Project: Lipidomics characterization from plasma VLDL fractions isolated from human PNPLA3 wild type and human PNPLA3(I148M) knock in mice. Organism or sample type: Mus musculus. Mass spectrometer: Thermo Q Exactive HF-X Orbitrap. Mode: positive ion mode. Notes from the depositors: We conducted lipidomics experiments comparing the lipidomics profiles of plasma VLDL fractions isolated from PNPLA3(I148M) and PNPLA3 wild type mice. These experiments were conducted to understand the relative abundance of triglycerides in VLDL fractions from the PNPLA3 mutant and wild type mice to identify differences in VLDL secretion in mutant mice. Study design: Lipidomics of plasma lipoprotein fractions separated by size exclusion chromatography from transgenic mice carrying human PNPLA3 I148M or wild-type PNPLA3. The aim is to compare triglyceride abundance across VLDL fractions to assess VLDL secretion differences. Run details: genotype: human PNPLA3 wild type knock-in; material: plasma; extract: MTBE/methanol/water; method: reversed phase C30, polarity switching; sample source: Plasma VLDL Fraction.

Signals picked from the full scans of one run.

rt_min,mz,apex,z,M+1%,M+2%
21.38,549.537,1.9e5,-,-,-
21.38,217.120,1.9e5,-,-,-
21.38,705.590,1.8e5,-,-,-
21.39,350.266,3.8e5,-,-,-
21.39,353.154,3.4e5,-,-,-
21.39,214.130,3.0e5,-,-,-
21.39,235.155,3.0e5,-,-,-
21.39,367.336,2.9e5,-,-,-
21.39,385.347,2.9e5,-,-,-
21.39,283.224,2.7e5,-,-,-
21.39,226.099,2.4e5,-,-,-
21.39,219.145,2.2e5,-,-,-
21.39,430.364,2.1e5,-,-,-
21.40,230.124,2.4e5,-,-,-
21.40,227.187,2.3e5,-,-,-
21.40,325.162,2.1e5,-,-,-
21.40,437.193,1.9e5,-,-,-
21.40,214.180,1.7e5,-,-,-
21.40,261.242,1.6e5,-,-,-
21.42,934.828,3.2e5,-,-,-
21.42,266.197,1.7e5,-,-,-
21.44,957.785,3.5e5,1,50,-
21.44,1021.858,3.3e5,1,76,-
21.44,233.079,2.9e5,-,-,-
21.44,287.146,2.0e5,-,-,-
21.44,323.145,1.7e5,-,-,-
21.44,340.332,1.7e5,-,-,-
21.44,213.171,1.6e5,-,-,-
21.44,311.183,1.6e5,-,-,-
21.44,739.705,1.5e5,-,-,-
21.45,841.726,5.1e5,1,51,-
21.45,955.773,4.5e5,1,69,-
21.45,761.671,3.3e5,-,-,-
21.45,227.100,3.3e5,-,-,-
21.45,799.651,2.8e5,-,-,-
21.45,551.241,2.6e5,-,-,-
21.45,266.173,2.6e5,-,-,-
21.45,279.181,2.0e5,-,-,-
21.45,341.112,1.9e5,-,-,-
21.45,469.393,1.9e5,-,-,-
21.45,466.377,1.5e5,-,-,-
21.45,283.187,1.5e5,-,-,-
21.46,709.613,3.4e5,-,-,-
21.46,1002.848,3.3e5,1,76,-
21.46,231.135,2.5e5,-,-,-
21.46,268.176,2.0e5,-,-,-
21.46,320.256,1.7e5,-,-,-
21.46,248.112,1.5e5,-,-,-
21.48,979.849,4.7e5,1,37,-
21.48,770.691,2.8e5,-,-,-
21.48,766.718,2.1e5,-,-,-
21.48,751.633,1.8e5,-,-,-
21.48,294.939,1.8e5,-,-,-
21.49,929.759,5.1e5,1,65,-
21.49,337.104,4.3e5,-,-,-
21.49,517.256,4.2e5,-,-,-
21.49,995.840,3.8e5,1,83,-
21.49,527.435,3.0e5,-,-,-
21.49,669.628,1.7e5,-,-,-
21.49,309.203,1.5e5,-,-,-
21.51,959.840,5.6e5,1,71,-
21.51,679.576,5.4e5,1,53,-
21.51,399.308,4.0e5,-,-,-
21.51,344.176,3.2e5,-,-,-
21.51,272.155,3.1e5,-,-,-
21.51,409.312,2.8e5,-,-,-
21.51,815.711,2.7e5,1,73,-
21.51,673.697,2.5e5,-,-,-
21.51,415.303,2.5e5,-,-,-
21.51,725.688,2.5e5,-,-,-
21.51,659.605,2.2e5,-,-,-
21.51,718.727,2.0e5,-,-,-
21.51,311.256,1.9e5,-,-,-
21.51,440.385,1.3e5,-,-,-
21.53,299.110,3.7e5,-,-,-
21.53,392.313,3.6e5,-,-,-
21.53,443.183,3.1e5,-,-,-
21.53,268.102,2.5e5,-,-,-
21.53,308.243,2.4e5,-,-,-
21.53,968.884,2.3e5,-,-,-
21.53,726.612,2.3e5,-,-,-
21.53,293.270,1.8e5,-,-,-
21.53,702.537,1.6e5,-,-,-
21.53,743.678,1.5e5,-,-,-
21.54,413.266,3.9e5,-,-,-
21.54,223.117,3.5e5,-,-,-
21.54,685.436,2.9e5,-,-,-
21.54,941.835,1.6e5,-,-,-
21.54,356.285,1.4e5,-,-,-
21.55,341.266,3.4e5,-,-,-
21.55,365.136,2.6e5,-,-,-
21.55,694.690,2.3e5,-,-,-
21.55,457.277,1.5e5,-,-,-
21.57,289.162,2.2e5,-,-,-
21.57,327.008,2.1e5,-,-,-
21.57,204.159,1.9e5,-,-,-
21.57,1070.058,1.9e5,-,-,-
21.58,587.588,2.9e5,-,-,-
21.58,341.157,2.5e5,-,-,-
21.58,265.239,2.2e5,-,-,-
21.58,224.150,2.1e5,-,-,-
21.58,765.720,2.1e5,-,-,-
21.58,202.138,2.1e5,-,-,-
21.60,225.950,5.9e5,-,-,-
21.60,923.746,4.6e5,-,-,-
21.60,549.482,2.6e5,-,-,-
21.60,255.085,2.6e5,-,-,-
21.60,267.156,1.9e5,-,-,-
21.61,689.692,4.4e5,-,-,-
21.61,364.342,3.7e5,-,-,-
21.61,212.159,3.3e5,-,-,-
21.61,942.846,3.0e5,-,-,-
21.61,421.352,2.9e5,-,-,-
21.61,278.269,2.7e5,-,-,-
21.61,388.254,2.7e5,-,-,-
21.61,443.334,2.4e5,-,-,-
21.61,337.234,1.9e5,-,-,-
21.63,701.728,4.4e5,-,-,-
21.63,244.166,4.1e5,-,-,-
21.63,225.957,4.0e5,-,-,-
21.63,309.227,3.7e5,-,-,-
21.63,213.098,3.5e5,-,-,-
21.63,703.688,3.2e5,-,-,-
21.63,261.066,2.9e5,-,-,-
21.63,240.170,2.5e5,-,-,-
21.63,283.187,2.2e5,-,-,-
21.64,224.932,5.4e5,-,-,-
21.64,350.298,4.6e5,-,-,-
21.64,319.284,3.5e5,-,-,-
21.64,997.808,3.5e5,-,-,-
21.64,906.763,3.4e5,-,-,-
21.64,791.688,2.8e5,-,-,-
21.66,876.325,3.9e5,-,-,-
21.66,859.763,3.8e5,-,-,-
21.66,323.145,1.9e5,-,-,-
21.67,248.045,4.7e5,-,-,-
21.67,946.862,4.5e5,-,-,-
21.67,212.949,4.3e5,-,-,-
21.67,339.051,4.1e5,-,-,-
21.67,265.165,3.6e5,-,-,-
21.68,212.943,4.7e5,-,-,-
21.68,510.405,4.4e5,-,-,-
21.68,546.285,4.2e5,-,-,-
21.68,309.130,3.2e5,-,-,-
21.68,315.178,2.7e5,-,-,-
21.68,729.760,2.6e5,-,-,-
21.68,325.161,2.2e5,-,-,-
21.70,871.717,3.6e5,-,-,-
21.70,829.798,3.3e5,-,-,-
21.70,893.830,3.3e5,-,-,-
21.70,408.332,2.3e5,-,-,-
21.71,902.922,4.4e5,-,-,-
21.71,923.746,3.7e5,-,-,-
21.71,745.755,3.6e5,-,-,-
21.71,875.753,2.9e5,-,-,-
21.71,976.867,2.9e5,-,-,-
21.71,230.124,2.5e5,-,-,-
21.71,718.727,2.2e5,-,-,-
21.71,475.393,1.8e5,-,-,-
21.73,902.713,4.2e5,-,-,-
21.73,717.616,3.1e5,-,-,-
21.73,373.183,2.2e5,-,-,-
21.73,295.188,1.9e5,-,-,-
21.73,210.085,1.8e5,-,-,-
21.73,267.157,1.8e5,-,-,-
21.74,970.860,3.8e5,-,-,-
21.74,589.603,3.0e5,-,-,-
21.74,719.574,2.8e5,-,-,-
21.74,964.912,2.8e5,-,-,-
21.74,365.136,2.6e5,-,-,-
21.74,241.202,2.5e5,-,-,-
21.74,257.161,2.4e5,-,-,-
21.74,261.242,2.2e5,-,-,-
21.74,483.272,1.9e5,-,-,-
21.76,934.826,4.5e5,1,92,-
21.76,565.536,1.7e5,-,-,-
21.77,986.890,2.9e5,-,-,-
21.77,540.448,2.6e5,-,-,-
21.77,1021.099,2.6e5,-,-,-
21.77,301.162,2.0e5,-,-,-
21.77,205.075,1.7e5,-,-,-
21.77,677.661,1.7e5,-,-,-
21.77,618.638,1.6e5,-,-,-
21.79,392.313,3.7e5,-,-,-
21.79,212.139,2.3e5,-,-,-
21.79,575.504,2.2e5,-,-,-
21.79,215.175,1.9e5,-,-,-
21.79,452.358,1.7e5,-,-,-
21.79,577.568,1.6e5,-,-,-
21.80,1007.865,3.2e5,-,-,-
21.80,399.308,3.1e5,-,-,-
21.80,390.298,2.3e5,-,-,-
21.80,214.180,1.9e5,-,-,-
21.80,341.157,1.9e5,-,-,-
21.80,801.818,1.8e5,-,-,-
21.80,235.130,1.7e5,-,-,-
21.80,207.149,1.5e5,-,-,-
21.82,940.832,4.7e5,1,69,-
21.82,726.612,1.8e5,-,-,-
21.83,774.790,1.8e5,-,-,-
21.83,281.159,1.5e5,-,-,-
21.85,709.614,3.4e5,-,-,-
21.85,344.176,3.1e5,-,-,-
21.85,858.791,2.2e5,-,-,-
21.85,584.474,1.4e5,-,-,-
21.86,895.773,4.4e5,1,83,-
21.86,551.241,2.6e5,-,-,-
21.86,761.672,2.2e5,-,-,-
21.86,409.198,2.0e5,-,-,-
21.86,269.160,2.0e5,-,-,-
21.86,659.603,1.9e5,-,-,-
21.86,406.293,1.9e5,-,-,-
21.86,444.324,1.7e5,-,-,-
21.86,571.461,1.7e5,-,-,-
21.86,378.321,1.4e5,-,-,-
21.86,224.934,1.4e5,-,-,-
21.86,633.631,1.4e5,-,-,-
21.87,961.855,3.6e5,1,61,-
21.87,263.081,1.6e5,-,-,-
21.89,217.120,1.5e5,-,-,-
21.90,869.758,4.0e5,-,-,-
21.90,935.839,3.1e5,1,68,-
21.90,685.436,2.9e5,1,52,-
21.90,265.166,2.6e5,-,-,-
21.90,728.635,2.6e5,-,-,-
21.90,680.578,2.5e5,-,-,-
21.90,308.243,1.9e5,-,-,-
21.90,542.427,1.9e5,-,-,-
21.90,221.176,1.7e5,-,-,-
21.90,320.256,1.7e5,-,-,-
21.90,381.340,1.5e5,-,-,-
21.92,413.266,3.6e5,-,-,-
21.92,944.862,3.5e5,-,-,-
21.92,265.127,1.9e5,-,-,-
21.92,270.142,1.8e5,-,-,-
21.93,664.603,5.9e5,-,-,-
21.93,307.249,2.3e5,-,-,-
21.93,725.688,2.2e5,-,-,-
21.93,277.202,2.0e5,-,-,-
21.93,475.394,2.0e5,-,-,-
21.93,469.393,1.8e5,-,-,-
21.93,232.154,1.7e5,-,-,-
21.93,872.770,1.5e5,-,-,-
21.95,747.523,5.8e5,-,-,-
21.95,665.604,4.6e5,-,-,-
21.95,673.592,4.0e5,-,-,-
21.95,910.825,2.5e5,-,-,-
21.95,443.334,2.3e5,-,-,-
21.95,775.694,2.2e5,-,-,-
21.95,494.476,2.1e5,-,-,-
21.95,323.145,2.0e5,-,-,-
21.95,327.008,1.9e5,-,-,-
21.95,289.162,1.8e5,-,-,-
21.95,373.183,1.7e5,-,-,-
21.95,364.305,1.6e5,-,-,-
21.95,615.619,1.5e5,-,-,-
21.95,365.192,1.5e5,-,-,-
21.95,1072.943,1.5e5,-,-,-
21.96,359.167,4.6e5,-,-,-
21.96,257.226,3.8e5,-,-,-
21.96,980.862,3.8e5,1,74,-
21.96,771.671,2.3e5,-,-,-
21.96,321.264,2.3e5,-,-,-
21.96,419.315,2.2e5,-,-,-
21.96,265.202,2.2e5,-,-,-
21.96,248.124,2.1e5,-,-,-
21.96,384.347,2.0e5,-,-,-
21.96,203.179,2.0e5,-,-,-
21.96,392.288,1.9e5,-,-,-
21.96,278.269,1.9e5,-,-,-
21.96,601.604,1.8e5,-,-,-
21.96,258.156,1.6e5,-,-,-
21.96,288.130,1.6e5,-,-,-
21.98,243.211,4.2e5,-,-,-
21.98,761.656,3.1e5,-,-,-
21.98,219.211,1.9e5,-,-,-
21.99,432.281,1.8e5,-,-,-
21.99,224.933,1.8e5,-,-,-
21.99,605.600,1.7e5,-,-,-
21.99,251.125,1.5e5,-,-,-
22.02,1001.886,4.7e5,1,62,-
22.02,935.803,4.0e5,-,-,-
22.02,327.178,2.1e5,-,-,-
22.02,295.188,1.9e5,-,-,-
22.02,210.099,1.7e5,-,-,-
22.02,243.157,1.7e5,-,-,-
22.04,255.085,2.3e5,-,-,-
22.05,207.085,3.3e5,-,-,-
22.05,801.818,2.6e5,-,-,-
22.05,240.171,2.2e5,-,-,-
22.05,438.336,2.1e5,-,-,-
22.05,265.166,2.1e5,-,-,-
22.05,244.140,1.9e5,-,-,-
22.05,265.127,1.7e5,-,-,-
22.07,319.172,4.0e5,-,-,-
22.07,717.724,4.0e5,-,-,-
22.07,942.848,3.8e5,-,-,-
22.07,283.224,2.7e5,-,-,-
22.07,226.203,2.5e5,-,-,-
22.07,219.145,2.4e5,-,-,-
22.07,266.196,2.2e5,-,-,-
22.07,232.154,2.1e5,-,-,-
22.07,726.611,2.0e5,-,-,-
22.07,255.218,1.7e5,-,-,-
22.08,1027.907,2.2e5,-,-,-
22.08,365.192,2.1e5,-,-,-
22.08,600.468,1.6e5,-,-,-
22.10,989.865,2.9e5,-,-,-
22.10,390.298,2.7e5,-,-,-
22.10,725.688,2.5e5,-,-,-
22.10,313.162,2.2e5,-,-,-
22.10,475.393,1.9e5,-,-,-
22.10,249.156,1.7e5,-,-,-
22.10,261.066,1.6e5,-,-,-
22.10,432.238,1.6e5,-,-,-
22.10,496.385,1.5e5,-,-,-
22.11,645.666,5.2e5,-,-,-
22.11,374.303,4.5e5,-,-,-
22.11,722.589,4.2e5,-,-,-
22.11,415.211,3.5e5,-,-,-
22.11,341.266,3.2e5,-,-,-
22.11,739.573,2.9e5,1,65,-
22.11,605.550,2.7e5,-,-,-
22.11,266.173,2.7e5,-,-,-
22.11,769.693,2.0e5,-,-,-
22.11,409.198,2.0e5,-,-,-
22.11,210.085,1.8e5,-,-,-
22.11,406.293,1.8e5,-,-,-
22.13,328.254,4.3e5,-,-,-
22.13,215.125,4.3e5,-,-,-
22.13,933.859,4.3e5,-,-,-
22.13,299.110,3.7e5,-,-,-
22.13,350.266,3.6e5,-,-,-
22.13,219.699,2.4e5,-,-,-
22.13,365.136,2.4e5,-,-,-
22.13,430.364,2.4e5,-,-,-
22.13,437.193,2.2e5,-,-,-
22.13,765.720,2.2e5,-,-,-
22.13,750.752,2.1e5,-,-,-
22.13,320.256,1.9e5,-,-,-
22.13,241.202,1.8e5,-,-,-
22.13,240.145,1.7e5,-,-,-
22.13,311.183,1.5e5,-,-,-
22.14,729.658,4.4e5,-,-,-
22.14,551.241,2.7e5,-,-,-
22.14,415.303,2.2e5,-,-,-
22.14,766.719,2.2e5,-,-,-
22.14,483.272,2.1e5,-,-,-
22.14,705.694,1.6e5,-,-,-
22.16,981.862,2.5e5,-,-,-
22.16,579.535,1.9e5,-,-,-
22.16,295.213,1.9e5,-,-,-
22.16,744.676,1.9e5,-,-,-
22.17,388.254,2.0e5,-,-,-
22.17,547.289,1.5e5,-,-,-
22.19,982.878,3.6e5,-,-,-
22.19,443.183,3.1e5,-,-,-
22.19,1154.154,1.8e5,-,-,-
22.19,278.160,1.8e5,-,-,-
22.19,705.591,1.6e5,-,-,-
22.19,297.167,1.5e5,-,-,-
22.20,344.176,2.8e5,-,-,-
22.20,814.714,2.2e5,-,-,-
22.20,210.160,1.9e5,-,-,-
22.20,740.702,1.8e5,-,-,-
22.22,406.329,3.9e5,-,-,-
22.22,685.436,2.6e5,-,-,-
22.22,287.146,2.3e5,-,-,-
22.22,267.156,1.6e5,-,-,-
22.22,265.127,1.6e5,-,-,-
22.22,329.193,1.6e5,-,-,-
22.23,439.382,5.8e5,-,-,-
22.23,962.855,4.1e5,1,57,-
22.23,761.673,2.1e5,-,-,-
22.23,913.839,2.1e5,-,-,-
22.23,381.340,1.9e5,-,-,-
22.23,582.564,1.8e5,-,-,-
22.23,263.081,1.7e5,-,-,-
22.23,787.691,1.4e5,-,-,-
22.24,397.383,4.6e5,-,-,-
22.26,746.659,3.7e5,-,-,-
22.26,875.754,2.1e5,-,-,-
22.26,547.289,1.6e5,-,-,-
22.27,453.398,1.7e5,-,-,-
22.27,778.784,1.6e5,-,-,-
22.29,970.880,2.5e5,-,-,-
22.30,886.823,5.1e5,1,57,-
22.30,942.849,2.4e5,-,-,-
22.30,615.619,2.3e5,-,-,-
22.30,286.238,2.3e5,-,-,-
22.30,1071.939,2.2e5,-,-,-
22.30,494.477,2.0e5,-,-,-
22.30,371.102,2.0e5,-,-,-
22.30,214.090,1.8e5,-,-,-
22.30,771.672,1.8e5,-,-,-
22.30,757.693,1.7e5,-,-,-
22.30,271.176,1.6e5,-,-,-
22.32,898.788,5.7e5,-,-,-
22.32,900.800,5.2e5,-,-,-
22.32,268.102,3.1e5,-,-,-
